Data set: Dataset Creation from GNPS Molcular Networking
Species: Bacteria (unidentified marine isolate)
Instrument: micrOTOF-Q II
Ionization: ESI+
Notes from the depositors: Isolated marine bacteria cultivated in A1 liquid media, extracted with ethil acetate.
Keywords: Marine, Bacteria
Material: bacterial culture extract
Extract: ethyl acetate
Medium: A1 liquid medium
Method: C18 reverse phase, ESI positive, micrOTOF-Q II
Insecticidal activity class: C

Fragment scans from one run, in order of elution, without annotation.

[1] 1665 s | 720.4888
M/Z | int
:-: | :-:
103.050 | 0.01
107.046 | 0.02
121.065 | 0.02
146.077 | 0.01
147.084 | 0.01
269.713 | 0.01
292.245 | 0.01
302.245 | 0.01
311.149 | 0.02
323.249 | 0.01
335.259 | 0.02
366.159 | 0.01
389.267 | 0.01
401.265 | 0.01
413.255 | 0.01
423.316 | 0.02
468.328 | 0.01
476.897 | 0.01
539.377 | 0.01
578.312 | 0.01
685.455 | 0.02
702.406 | 0.02
703.469 | 0.03
704.463 | 0.03
705.477 | 0.01
717.465 | 0.03
718.477 | 0.02
720.484 | 1.00

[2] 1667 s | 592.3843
M/Z | int
:-: | :-:
95.078 | 0.03
101.051 | 0.04
107.048 | 0.63
108.053 | 0.08
133.061 | 0.04
271.030 | 0.03
271.163 | 0.03
275.126 | 0.03
291.231 | 0.12
292.227 | 0.05
311.149 | 0.08
315.179 | 0.07
317.241 | 0.03
324.298 | 0.02
335.240 | 0.02
335.393 | 0.03
423.291 | 0.04
431.325 | 0.03
439.302 | 0.03
441.315 | 0.09
447.248 | 0.03
449.218 | 0.11
450.220 | 0.05
574.427 | 0.03
575.365 | 0.05
576.354 | 0.04
590.408 | 0.03
592.382 | 1.00

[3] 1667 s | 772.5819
M/Z | int
:-: | :-:
107.090 | 0.03
113.091 | 0.03
115.072 | 0.04
157.125 | 0.04
263.291 | 0.04
270.026 | 0.03
274.210 | 0.03
302.233 | 0.04
317.041 | 0.03
324.084 | 0.03
333.245 | 0.04
353.304 | 0.03
358.164 | 0.03
374.313 | 0.05
375.265 | 0.04
411.360 | 0.04
413.223 | 0.03
417.286 | 0.03
423.303 | 0.41
424.317 | 0.13
447.332 | 0.04
459.241 | 0.03
593.578 | 0.04
603.511 | 0.03
755.550 | 0.06
756.543 | 0.15
758.713 | 0.03
772.578 | 1.00

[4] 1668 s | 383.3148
M/Z | int
:-: | :-:
91.051 | 0.13
93.062 | 0.09
101.070 | 0.04
103.049 | 0.27
104.052 | 0.08
105.067 | 0.11
107.062 | 0.07
109.107 | 0.09
117.068 | 0.06
119.077 | 0.12
120.065 | 0.06
121.065 | 0.51
122.064 | 0.08
130.038 | 0.04
131.086 | 0.08
135.080 | 0.07
147.133 | 0.05
165.089 | 0.18
252.033 | 0.06
273.030 | 0.12
277.213 | 0.09
280.140 | 0.05
291.228 | 1.00
292.235 | 0.15
295.231 | 0.07
349.289 | 0.06
366.302 | 0.04
367.280 | 0.07

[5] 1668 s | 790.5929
M/Z | int
:-: | :-:
109.097 | 0.04
111.118 | 0.04
114.089 | 0.04
115.031 | 0.04
315.289 | 0.04
339.267 | 0.07
341.259 | 0.04
367.282 | 0.06
384.294 | 0.06
387.288 | 0.05
389.265 | 0.14
397.255 | 0.04
423.312 | 0.07
424.330 | 0.06
429.254 | 0.16
511.301 | 0.04
520.181 | 0.04
591.352 | 0.23
592.364 | 0.14
593.356 | 0.06
603.524 | 1.00
604.519 | 0.26
604.732 | 0.04
757.380 | 0.05
773.538 | 0.04
774.540 | 0.06
777.560 | 0.09
790.588 | 0.51

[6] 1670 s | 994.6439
M/Z | int
:-: | :-:
283.193 | 0.11
296.185 | 0.08
310.200 | 0.16
311.197 | 0.11
326.245 | 0.05
328.199 | 0.29
329.209 | 0.07
342.201 | 0.11
360.206 | 0.09
395.263 | 0.11
396.252 | 0.07
413.272 | 0.07
423.280 | 0.14
424.271 | 0.07
426.218 | 0.05
441.278 | 0.27
442.295 | 0.09
455.282 | 0.06
525.285 | 0.04
536.388 | 0.05
554.410 | 0.05
555.369 | 0.07
654.451 | 0.05
685.459 | 0.12
686.436 | 0.12
976.637 | 0.05
978.616 | 0.05
994.636 | 1.00

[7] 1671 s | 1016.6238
M/Z | int
:-: | :-:
300.216 | 0.01
313.168 | 0.02
380.414 | 0.01
391.267 | 0.01
401.159 | 0.02
423.297 | 0.05
424.296 | 0.03
463.256 | 0.01
464.250 | 0.02
509.100 | 0.01
529.227 | 0.01
578.365 | 0.02
594.312 | 0.01
595.376 | 0.02
617.253 | 0.01
617.384 | 0.02
700.460 | 0.02
707.444 | 0.04
708.438 | 0.03
772.479 | 0.02
773.440 | 0.03
774.409 | 0.02
790.465 | 0.03
810.934 | 0.01
903.543 | 0.05
904.553 | 0.03
989.754 | 0.01
1016.619 | 1.00

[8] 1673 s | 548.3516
M/Z | int
:-: | :-:
107.047 | 1.00
109.050 | 0.05
119.075 | 0.05
121.068 | 0.08
123.074 | 0.05
133.093 | 0.07
161.099 | 0.06
275.139 | 0.08
288.324 | 0.05
291.231 | 0.22
292.223 | 0.10
305.251 | 0.05
311.139 | 0.11
335.253 | 0.05
347.161 | 0.05
351.292 | 0.06
403.221 | 0.13
404.247 | 0.08
405.191 | 0.16
409.329 | 0.07
414.310 | 0.05
423.382 | 0.05
528.400 | 0.05
530.391 | 0.14
532.352 | 0.05
545.463 | 0.06
546.350 | 0.13
546.470 | 0.06

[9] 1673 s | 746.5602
M/Z | int
:-: | :-:
131.064 | 0.02
273.167 | 0.02
279.148 | 0.02
309.191 | 0.04
353.235 | 0.05
359.218 | 0.04
399.255 | 0.03
423.296 | 0.03
425.194 | 0.03
450.307 | 0.03
455.284 | 0.04
485.340 | 0.05
521.401 | 0.03
529.305 | 0.03
531.323 | 0.03
547.324 | 0.51
548.330 | 0.16
549.346 | 0.03
562.361 | 0.02
577.509 | 0.04
599.426 | 0.04
657.446 | 0.12
675.458 | 0.03
729.526 | 0.05
732.468 | 0.02
733.518 | 0.17
744.521 | 0.04
746.558 | 1.00

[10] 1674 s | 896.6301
M/Z | int
:-: | :-:
122.063 | 0.72
144.047 | 1.00
291.205 | 0.59
293.242 | 0.80
300.766 | 0.50
313.263 | 0.63
328.820 | 0.69
332.056 | 0.59
370.251 | 0.80
370.765 | 0.76
415.293 | 0.63
423.324 | 0.98
428.450 | 0.89
469.042 | 0.65
515.204 | 0.63
573.355 | 0.91
620.961 | 0.61
623.399 | 0.65
634.227 | 0.57
689.490 | 0.56
719.440 | 0.57
725.500 | 0.63
748.495 | 0.54
762.355 | 0.63
790.251 | 0.59
832.391 | 0.59
853.071 | 0.59
853.541 | 0.59

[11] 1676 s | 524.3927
M/Z | int
:-: | :-:
105.071 | 0.07
319.239 | 0.04
327.203 | 0.10
328.220 | 0.03
337.252 | 0.04
369.279 | 1.00
370.287 | 0.25
371.281 | 0.06
387.294 | 0.21
389.276 | 0.04
471.344 | 0.05
489.303 | 0.04
509.405 | 0.08
521.349 | 0.04
522.350 | 0.08

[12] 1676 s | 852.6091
M/Z | int
:-: | :-:
119.085 | 0.33
121.062 | 0.29
136.083 | 0.37
251.763 | 0.25
278.219 | 0.29
292.227 | 0.48
325.225 | 0.31
335.263 | 0.29
354.217 | 0.25
370.251 | 0.24
382.841 | 0.23
438.335 | 0.36
463.335 | 0.25
479.317 | 0.25
490.250 | 0.24
542.153 | 0.25
585.335 | 0.26
631.279 | 0.30
632.434 | 0.34
644.416 | 0.25
656.542 | 0.24
661.605 | 0.24
668.292 | 0.29
701.492 | 0.27
702.475 | 0.47
836.573 | 0.64
838.484 | 0.25
852.600 | 1.00

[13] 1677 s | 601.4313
M/Z | int
:-: | :-:
105.069 | 0.42
106.058 | 0.19
109.101 | 0.18
117.101 | 0.20
133.087 | 0.18
270.027 | 0.40
279.194 | 0.18
291.229 | 1.00
293.162 | 0.32
305.240 | 0.42
317.212 | 0.21
335.279 | 0.28
336.265 | 0.21
345.237 | 0.18
357.144 | 0.24
399.228 | 0.26
417.271 | 0.27
427.298 | 0.19
458.062 | 0.22
515.227 | 0.55
516.311 | 0.18
525.344 | 0.28
543.401 | 0.20
560.682 | 0.21
586.384 | 0.21
587.419 | 0.27
598.370 | 0.28
599.352 | 0.52

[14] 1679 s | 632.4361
M/Z | int
:-: | :-:
87.037 | 0.03
91.046 | 0.01
107.040 | 0.01
121.058 | 0.02
273.216 | 0.02
281.167 | 0.01
291.227 | 0.03
299.196 | 0.01
317.256 | 0.01
335.246 | 0.01
355.201 | 0.01
467.345 | 0.01
485.333 | 0.01
489.267 | 0.03
490.259 | 0.02
491.266 | 0.01
493.245 | 0.01
519.289 | 0.03
520.307 | 0.01
529.345 | 0.01
613.425 | 0.02
614.389 | 0.01
615.406 | 0.06
616.418 | 0.03
617.418 | 0.03
629.049 | 0.01
630.448 | 0.03
632.436 | 1.00

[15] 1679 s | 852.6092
M/Z | int
:-: | :-:
121.064 | 0.21
131.100 | 0.51
247.187 | 0.24
290.241 | 0.22
291.253 | 0.25
303.241 | 0.21
305.208 | 0.28
306.243 | 0.25
324.162 | 0.23
357.125 | 0.36
357.321 | 0.27
385.191 | 0.23
387.862 | 0.24
393.099 | 0.22
409.241 | 0.22
423.320 | 0.28
424.312 | 0.42
522.402 | 0.22
561.345 | 0.28
570.411 | 0.23
608.337 | 0.24
701.478 | 0.22
830.780 | 0.24
836.570 | 1.00
837.438 | 0.36
837.627 | 0.22
838.662 | 0.23
852.600 | 0.91

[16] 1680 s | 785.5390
M/Z | int
:-: | :-:
256.035 | 0.34
275.115 | 0.36
277.703 | 0.35
285.267 | 0.58
292.740 | 0.41
297.225 | 0.39
310.278 | 0.33
313.259 | 0.33
350.258 | 0.35
389.262 | 0.40
423.182 | 0.52
431.273 | 0.50
435.235 | 0.36
515.234 | 1.00
529.397 | 0.36
608.393 | 0.30
614.293 | 0.34
621.395 | 0.33
632.853 | 0.33
649.419 | 0.88
737.828 | 0.34
741.492 | 0.37
767.964 | 0.32
772.536 | 0.33
777.002 | 0.33
777.513 | 0.37
778.082 | 0.30
785.535 | 0.66

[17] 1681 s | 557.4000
M/Z | int
:-: | :-:
107.965 | 0.11
119.082 | 0.17
133.082 | 0.32
251.213 | 0.12
269.174 | 0.12
291.245 | 0.17
292.232 | 0.15
311.184 | 0.16
315.182 | 0.25
321.234 | 0.11
328.185 | 0.11
349.260 | 0.11
355.217 | 0.29
356.276 | 0.22
371.221 | 0.37
403.234 | 0.28
413.263 | 0.21
415.266 | 0.11
421.323 | 0.28
423.304 | 1.00
424.295 | 0.29
467.332 | 0.22
524.458 | 0.12
525.283 | 0.16
539.404 | 0.12
541.414 | 0.19
554.446 | 0.12
555.341 | 0.18

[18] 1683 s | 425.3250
M/Z | int
:-: | :-:
280.140 | 0.15
281.149 | 0.03
365.192 | 0.05
423.304 | 1.00

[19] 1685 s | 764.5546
M/Z | int
:-: | :-:
147.083 | 0.02
261.208 | 0.02
285.277 | 0.02
289.232 | 0.01
291.230 | 0.04
294.178 | 0.01
295.702 | 0.02
317.239 | 0.01
317.704 | 0.01
329.311 | 0.02
379.273 | 0.02
397.246 | 0.02
411.246 | 0.02
487.295 | 0.02
555.381 | 0.02
575.496 | 0.01
577.518 | 0.02
578.527 | 0.01
613.427 | 0.12
614.417 | 0.05
629.372 | 0.02
671.478 | 0.03
672.477 | 0.02
689.482 | 0.02
747.519 | 0.13
748.521 | 0.06
749.521 | 0.02
764.548 | 1.00

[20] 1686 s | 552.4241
M/Z | int
:-: | :-:
105.069 | 0.04
119.077 | 0.04
133.095 | 0.04
337.241 | 0.04
355.262 | 1.00
356.266 | 0.22
367.300 | 0.09
373.274 | 0.12
374.272 | 0.04
416.281 | 0.04
499.385 | 0.08
550.322 | 0.07
550.597 | 0.08

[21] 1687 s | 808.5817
M/Z | int
:-: | :-:
121.060 | 0.04
247.274 | 0.04
248.213 | 0.03
289.208 | 0.04
291.233 | 0.12
292.229 | 0.04
309.182 | 0.04
317.236 | 0.03
319.206 | 0.02
333.241 | 0.03
378.044 | 0.03
380.115 | 0.02
386.210 | 0.03
387.227 | 0.02
423.299 | 0.04
513.365 | 0.02
599.397 | 0.04
618.418 | 0.03
657.446 | 0.12
658.467 | 0.12
659.439 | 0.02
734.806 | 0.02
790.488 | 0.03
791.538 | 0.11
792.566 | 0.22
793.575 | 0.05
794.530 | 0.04
808.577 | 1.00

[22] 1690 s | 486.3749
M/Z | int
:-: | :-:
91.049 | 0.15
103.053 | 0.12
105.070 | 0.11
107.072 | 0.12
118.075 | 0.07
119.078 | 0.14
121.063 | 0.19
133.084 | 0.15
135.077 | 0.06
261.222 | 0.11
271.152 | 0.08
287.235 | 0.09
291.230 | 0.57
292.236 | 0.13
293.174 | 0.10
299.257 | 0.11
305.247 | 1.00
306.248 | 0.16
311.184 | 0.26
315.176 | 0.30
329.192 | 0.26
330.205 | 0.09
331.262 | 0.07
335.257 | 0.48
345.283 | 0.12
349.276 | 0.06
469.353 | 0.47
470.351 | 0.12

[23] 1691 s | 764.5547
M/Z | int
:-: | :-:
105.064 | 0.02
107.086 | 0.02
109.062 | 0.02
122.062 | 0.02
131.068 | 0.02
147.082 | 0.02
291.239 | 0.03
305.255 | 0.02
420.215 | 0.02
423.313 | 0.02
429.261 | 0.02
443.249 | 0.02
487.273 | 0.03
555.393 | 0.03
556.385 | 0.03
573.424 | 0.02
577.519 | 0.06
613.429 | 0.10
614.438 | 0.05
631.430 | 0.02
671.476 | 0.03
689.482 | 0.02
747.535 | 0.07
748.524 | 0.05
749.516 | 0.02
761.559 | 0.02
762.505 | 0.02
764.547 | 1.00

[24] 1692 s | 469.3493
M/Z | int
:-: | :-:
98.980 | 0.15
101.053 | 0.09
103.062 | 0.08
105.066 | 0.05
108.048 | 0.04
121.057 | 0.05
127.070 | 0.07
133.077 | 0.04
135.074 | 0.05
158.955 | 0.04
277.223 | 0.13
283.234 | 0.31
291.235 | 0.08
299.257 | 1.00
300.257 | 0.22
301.240 | 0.10
315.178 | 0.04
332.263 | 0.04
333.261 | 0.04
352.288 | 0.06
372.241 | 0.04
386.252 | 0.06
397.324 | 0.04
398.216 | 0.05
435.255 | 0.05
437.324 | 0.07
455.362 | 0.05
467.312 | 0.16

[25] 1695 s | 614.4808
M/Z | int
:-: | :-:
105.063 | 0.03
107.053 | 0.04
119.080 | 0.04
121.064 | 0.06
133.078 | 0.05
273.223 | 0.05
291.229 | 0.33
313.199 | 0.05
317.243 | 0.06
335.249 | 0.05
359.198 | 0.04
371.224 | 0.06
399.235 | 0.29
415.252 | 1.00
416.255 | 0.19
417.256 | 0.05
467.345 | 0.05
525.379 | 0.31
543.378 | 0.07
583.412 | 0.06
597.446 | 0.07
601.428 | 0.40
614.479 | 0.48

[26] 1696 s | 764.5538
M/Z | int
:-: | :-:
91.053 | 0.01
119.076 | 0.01
121.064 | 0.03
133.083 | 0.01
147.081 | 0.02
273.216 | 0.02
291.232 | 0.05
292.236 | 0.02
317.248 | 0.01
323.179 | 0.01
331.262 | 0.01
335.262 | 0.02
377.265 | 0.01
381.255 | 0.01
423.302 | 0.01
487.292 | 0.01
527.389 | 0.01
555.393 | 0.03
573.389 | 0.02
575.502 | 0.01
577.519 | 0.02
613.432 | 0.12
614.426 | 0.05
671.471 | 0.03
747.519 | 0.10
748.526 | 0.08
749.522 | 0.02
764.547 | 1.00

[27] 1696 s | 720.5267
M/Z | int
:-: | :-:
121.063 | 0.03
147.081 | 0.02
261.225 | 0.03
279.149 | 0.01
291.226 | 0.07
299.177 | 0.02
305.235 | 0.02
317.248 | 0.02
329.297 | 0.02
333.240 | 0.02
335.258 | 0.05
425.311 | 0.02
443.256 | 0.04
511.353 | 0.04
569.402 | 0.17
570.407 | 0.04
571.400 | 0.02
587.393 | 0.02
588.404 | 0.01
627.443 | 0.05
628.456 | 0.02
645.449 | 0.01
703.497 | 0.13
704.500 | 0.07
705.488 | 0.04
717.470 | 0.03
718.476 | 0.02
720.520 | 1.00

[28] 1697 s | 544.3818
M/Z | int
:-: | :-:
87.039 | 0.05
91.046 | 0.06
121.063 | 0.08
271.090 | 0.03
271.214 | 0.04
291.227 | 0.50
292.055 | 0.07
310.055 | 0.04
315.184 | 0.07
315.294 | 0.03
317.249 | 0.03
335.275 | 0.05
359.200 | 0.04
372.201 | 0.03
401.211 | 0.15
403.252 | 0.03
409.268 | 0.04
409.370 | 0.03
426.111 | 0.18
441.315 | 0.09
485.352 | 0.04
515.347 | 0.03
525.361 | 0.05
527.357 | 0.08
529.366 | 0.06
542.170 | 0.12
542.373 | 0.11
544.380 | 1.00

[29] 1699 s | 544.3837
M/Z | int
:-: | :-:
87.037 | 0.06
105.076 | 0.03
107.047 | 0.02
132.086 | 0.04
270.028 | 0.04
271.053 | 0.02
271.146 | 0.03
291.232 | 0.24
292.056 | 0.10
292.242 | 0.05
310.071 | 0.03
311.194 | 0.05
315.177 | 0.08
335.255 | 0.06
338.163 | 0.02
352.107 | 0.02
365.244 | 0.02
401.228 | 0.08
403.241 | 0.03
441.313 | 0.04
442.318 | 0.05
450.218 | 0.02
485.349 | 0.04
527.366 | 0.06
529.371 | 0.04
542.164 | 0.04
542.343 | 0.04
544.382 | 1.00

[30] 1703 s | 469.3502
M/Z | int
:-: | :-:
95.049 | 0.10
98.056 | 0.10
98.989 | 0.17
101.060 | 0.11
111.085 | 0.12
131.077 | 0.11
133.085 | 0.12
143.089 | 0.09
145.092 | 0.11
260.150 | 0.10
291.230 | 0.31
299.255 | 1.00
300.250 | 0.13
315.166 | 0.12
321.266 | 0.15
322.312 | 0.10
331.237 | 0.09
333.208 | 0.09
335.261 | 0.20
336.183 | 0.09
370.279 | 0.09
426.302 | 0.09
435.291 | 0.15
450.325 | 0.13
451.349 | 0.12
453.353 | 0.17
454.360 | 0.10
467.301 | 0.26

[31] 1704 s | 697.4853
M/Z | int
:-: | :-:
117.116 | 0.26
133.081 | 0.25
285.278 | 0.49
299.249 | 0.21
309.190 | 0.20
327.766 | 0.27
328.250 | 0.19
329.301 | 0.69
330.303 | 0.29
336.281 | 0.30
350.272 | 0.19
353.208 | 0.24
357.139 | 0.17
372.236 | 0.29
373.326 | 0.20
415.231 | 0.23
423.319 | 0.22
429.320 | 0.18
439.314 | 0.25
510.469 | 0.23
523.310 | 0.18
562.326 | 0.20
563.362 | 0.45
585.331 | 0.20
680.454 | 0.35
689.472 | 0.50
694.461 | 0.44
695.438 | 1.00

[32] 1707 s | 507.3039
M/Z | int
:-: | :-:
92.044 | 0.02
95.081 | 0.05
101.055 | 0.03
109.108 | 0.05
279.239 | 0.02
291.233 | 0.03
305.192 | 0.02
310.207 | 0.02
324.316 | 0.02
337.237 | 0.02
339.280 | 0.04
340.283 | 0.03
353.238 | 0.02
370.392 | 0.02
371.250 | 0.06
372.262 | 0.05
373.116 | 0.03
373.241 | 0.03
378.170 | 0.02
392.234 | 0.02
410.318 | 0.02
411.324 | 0.02
445.324 | 0.02
447.303 | 0.02
478.144 | 0.02
491.257 | 0.03
505.308 | 0.23
507.307 | 1.00

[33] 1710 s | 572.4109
M/Z | int
:-: | :-:
91.049 | 0.05
105.067 | 0.10
107.059 | 0.06
121.063 | 0.15
133.084 | 0.08
135.080 | 0.05
269.169 | 0.10
287.235 | 0.05
291.230 | 0.39
292.238 | 0.04
297.169 | 0.05
311.175 | 0.04
315.178 | 0.06
317.245 | 0.08
331.261 | 0.08
335.256 | 0.30
336.258 | 0.07
337.201 | 0.11
355.209 | 1.00
356.209 | 0.15
423.305 | 0.06
431.265 | 0.06
481.348 | 0.35
482.354 | 0.09
499.359 | 0.05
557.400 | 0.50
558.405 | 0.12
572.411 | 0.09

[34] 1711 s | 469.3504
M/Z | int
:-: | :-:
90.060 | 0.14
91.047 | 0.27
105.061 | 0.22
108.089 | 0.11
111.079 | 0.17
112.082 | 0.11
121.084 | 0.11
133.098 | 0.14
267.177 | 0.14
277.207 | 0.14
279.075 | 0.11
287.233 | 0.20
291.228 | 0.52
292.228 | 0.19
299.258 | 1.00
315.093 | 0.11
331.224 | 0.12
335.051 | 0.11
335.251 | 0.21
343.207 | 0.12
361.297 | 0.12
401.262 | 0.12
415.331 | 0.11
451.348 | 0.24
453.315 | 0.20
454.280 | 0.13
467.316 | 0.34
467.506 | 0.17

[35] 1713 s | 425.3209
M/Z | int
:-: | :-:
291.228 | 0.08
391.344 | 0.04
423.304 | 1.00

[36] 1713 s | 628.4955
M/Z | int
:-: | :-:
269.180 | 0.15
273.229 | 0.17
287.238 | 0.11
291.226 | 0.20
293.171 | 0.11
305.242 | 0.29
317.248 | 0.10
331.253 | 0.20
335.258 | 0.45
337.198 | 0.18
349.263 | 0.13
355.210 | 0.37
357.143 | 0.10
361.301 | 0.15
368.308 | 0.10
379.295 | 0.15
399.234 | 0.15
415.257 | 0.13
437.324 | 0.12
441.307 | 0.12
481.349 | 0.69
539.391 | 0.36
557.397 | 0.19
593.388 | 0.25
611.462 | 0.20
613.450 | 0.12
615.443 | 1.00
626.436 | 0.13

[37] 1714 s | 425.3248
M/Z | int
:-: | :-:
149.020 | 0.05
291.227 | 0.20
292.233 | 0.08
423.304 | 1.00

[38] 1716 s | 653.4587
M/Z | int
:-: | :-:
106.072 | 0.17
282.177 | 0.21
285.289 | 0.42
309.191 | 0.18
327.207 | 0.41
327.760 | 0.27
328.251 | 0.45
329.297 | 0.63
330.311 | 0.31
352.236 | 0.19
353.204 | 0.35
357.150 | 0.20
367.237 | 0.23
373.337 | 0.19
381.207 | 0.22
389.292 | 0.18
397.248 | 0.27
430.914 | 0.19
441.270 | 0.23
442.258 | 0.24
451.262 | 0.19
459.263 | 0.27
567.424 | 0.25
611.475 | 0.22
635.340 | 0.20
641.462 | 0.19
650.443 | 0.41
651.407 | 1.00

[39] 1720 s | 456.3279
M/Z | int
:-: | :-:
87.038 | 0.51
89.038 | 0.18
91.049 | 0.83
97.059 | 0.24
105.063 | 0.37
107.083 | 0.33
110.077 | 0.13
111.044 | 0.17
121.066 | 0.16
133.105 | 0.15
270.017 | 0.20
274.255 | 0.17
291.232 | 1.00
292.232 | 0.24
298.349 | 0.13
313.171 | 0.23
314.169 | 0.18
315.196 | 0.30
412.315 | 0.13
413.305 | 0.25
419.348 | 0.13
422.321 | 0.13
437.456 | 0.15
439.312 | 0.17
441.302 | 0.14
448.314 | 0.14
454.278 | 0.18
454.463 | 0.25

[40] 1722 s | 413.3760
M/Z | int
:-: | :-:
91.053 | 0.31
97.096 | 0.24
103.056 | 0.21
105.063 | 0.22
107.082 | 0.35
118.056 | 0.19
121.100 | 0.26
129.077 | 0.18
131.084 | 0.18
270.012 | 0.24
275.187 | 0.24
282.201 | 0.26
293.200 | 0.21
299.268 | 0.27
310.281 | 0.28
311.297 | 0.22
321.227 | 0.27
322.245 | 0.27
327.219 | 0.23
358.144 | 0.19
379.311 | 0.27
381.305 | 0.26
382.363 | 0.25
393.065 | 0.22
395.355 | 0.76
396.379 | 0.56
399.262 | 0.19
411.357 | 1.00

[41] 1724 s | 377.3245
M/Z | int
:-: | :-:
95.078 | 0.16
97.058 | 0.27
101.937 | 0.14
105.065 | 0.24
108.039 | 0.12
130.029 | 0.24
136.123 | 0.13
149.048 | 0.17
175.014 | 0.14
250.861 | 0.12
267.231 | 1.00
283.205 | 0.20
283.343 | 0.20
291.115 | 0.12
293.214 | 0.27
297.772 | 0.11
305.241 | 0.21
333.223 | 0.25
340.270 | 0.17
340.738 | 0.12
346.235 | 0.17
359.241 | 0.21
363.218 | 0.24
364.281 | 0.14
373.818 | 0.10
374.708 | 0.15
375.130 | 0.14
375.253 | 0.47

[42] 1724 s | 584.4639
M/Z | int
:-: | :-:
91.056 | 0.09
261.227 | 0.12
287.233 | 0.18
289.213 | 0.09
291.230 | 0.48
293.172 | 0.16
293.259 | 0.11
305.235 | 0.21
311.183 | 0.54
315.176 | 0.27
317.279 | 0.08
331.250 | 0.14
335.267 | 0.11
337.204 | 0.10
349.275 | 0.17
355.211 | 0.26
375.299 | 0.37
437.329 | 0.23
495.366 | 0.21
549.384 | 0.23
550.345 | 0.08
551.389 | 0.09
567.443 | 0.27
568.441 | 0.21
571.416 | 1.00
581.393 | 0.09
582.403 | 0.15
582.581 | 0.10

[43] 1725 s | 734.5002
M/Z | int
:-: | :-:
101.057 | 0.16
103.090 | 0.04
105.060 | 0.04
117.071 | 0.04
126.944 | 0.03
278.300 | 0.04
293.155 | 0.06
295.168 | 0.04
309.106 | 0.03
336.230 | 0.05
338.089 | 0.06
341.160 | 0.03
377.754 | 0.04
393.292 | 0.08
423.296 | 0.04
426.309 | 0.04
427.243 | 0.03
506.332 | 0.05
543.184 | 0.04
581.399 | 0.04
598.349 | 0.04
599.418 | 0.04
601.388 | 0.14
717.485 | 0.09
731.444 | 0.11
732.502 | 0.15
732.814 | 0.05
734.502 | 1.00

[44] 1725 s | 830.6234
M/Z | int
:-: | :-:
113.052 | 0.67
158.122 | 0.64
282.827 | 0.58
353.203 | 0.61
372.093 | 0.53
381.350 | 0.62
389.274 | 0.55
403.277 | 0.65
413.268 | 0.62
423.300 | 1.00
424.316 | 0.55
465.320 | 0.64
471.182 | 0.67
489.361 | 0.56
554.460 | 0.62
567.529 | 0.79
581.133 | 0.61
581.411 | 0.77
616.264 | 0.62
634.452 | 0.68
664.603 | 0.56
684.569 | 0.56
695.482 | 0.55
789.040 | 0.64
813.557 | 0.59
813.827 | 0.67
814.567 | 0.67
816.407 | 0.70

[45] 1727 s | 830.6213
M/Z | int
:-: | :-:
50.930 | 0.26
271.041 | 0.20
282.197 | 0.30
321.286 | 0.26
349.239 | 0.23
354.079 | 0.24
367.259 | 0.26
384.282 | 0.21
389.221 | 0.28
392.841 | 0.22
399.895 | 0.33
411.381 | 0.21
413.268 | 0.29
423.337 | 0.28
425.191 | 0.28
438.310 | 0.22
466.199 | 0.25
471.214 | 0.21
493.212 | 0.27
524.462 | 0.26
551.495 | 0.26
559.291 | 0.23
581.287 | 0.22
588.548 | 0.22
642.452 | 0.21
693.581 | 0.25
762.764 | 0.23
830.621 | 1.00

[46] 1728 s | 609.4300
M/Z | int
:-: | :-:
107.082 | 0.20
117.085 | 0.31
133.082 | 0.48
268.204 | 0.19
270.028 | 0.21
276.153 | 0.25
285.266 | 0.39
297.740 | 0.21
299.067 | 0.21
305.740 | 0.32
309.181 | 0.31
327.183 | 0.30
329.314 | 0.82
333.202 | 0.33
338.263 | 0.26
353.230 | 0.43
373.329 | 0.22
395.235 | 0.21
418.966 | 0.19
427.349 | 0.38
435.359 | 0.23
441.327 | 0.30
442.341 | 0.27
474.338 | 0.23
485.293 | 0.41
496.299 | 0.21
547.338 | 0.20
607.386 | 1.00

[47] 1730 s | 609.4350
M/Z | int
:-: | :-:
95.089 | 0.19
117.092 | 0.37
133.094 | 0.31
270.216 | 0.22
282.190 | 0.22
283.165 | 0.25
285.274 | 1.00
286.276 | 0.57
306.258 | 0.25
309.208 | 0.21
329.303 | 0.81
330.308 | 0.72
353.214 | 0.56
355.065 | 0.24
371.228 | 0.23
397.306 | 0.21
485.308 | 0.21
489.289 | 0.21
502.870 | 0.23
521.273 | 0.25
524.414 | 0.26
546.349 | 0.20
573.331 | 0.20
591.351 | 0.24
593.416 | 0.21
596.390 | 0.29
607.375 | 0.26
607.624 | 0.21

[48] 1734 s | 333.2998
M/Z | int
:-: | :-:
109.098 | 0.45
135.114 | 0.47
253.807 | 0.48
301.228 | 0.40
306.219 | 0.16
308.112 | 0.70
316.982 | 0.23
330.664 | 0.12
331.220 | 1.00

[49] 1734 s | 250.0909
M/Z | int
:-: | :-:
102.039 | 0.24
104.041 | 0.19
105.030 | 1.00
112.028 | 0.21
113.025 | 0.27
130.029 | 0.29
169.068 | 0.26
176.059 | 0.24
178.079 | 0.16

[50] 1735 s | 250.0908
M/Z | int
:-: | :-:
99.015 | 0.11
103.050 | 0.28
104.045 | 0.40
105.030 | 0.82
113.016 | 1.00
130.041 | 0.70
153.059 | 0.36

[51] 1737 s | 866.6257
M/Z | int
:-: | :-:
291.228 | 0.59
299.186 | 0.41
304.233 | 0.33
335.262 | 0.35
363.172 | 0.54
398.176 | 0.56
419.280 | 0.51
420.163 | 0.41
431.257 | 0.57
441.267 | 0.40
508.340 | 0.57
528.513 | 0.36
549.260 | 0.46
657.481 | 0.30
658.456 | 0.89
675.504 | 0.54
701.126 | 0.51
734.488 | 0.40
757.399 | 0.60
765.770 | 0.32
835.462 | 0.65
850.267 | 0.36
850.589 | 0.51
851.582 | 0.44
851.682 | 0.40
852.434 | 0.33
852.651 | 0.36
866.614 | 1.00
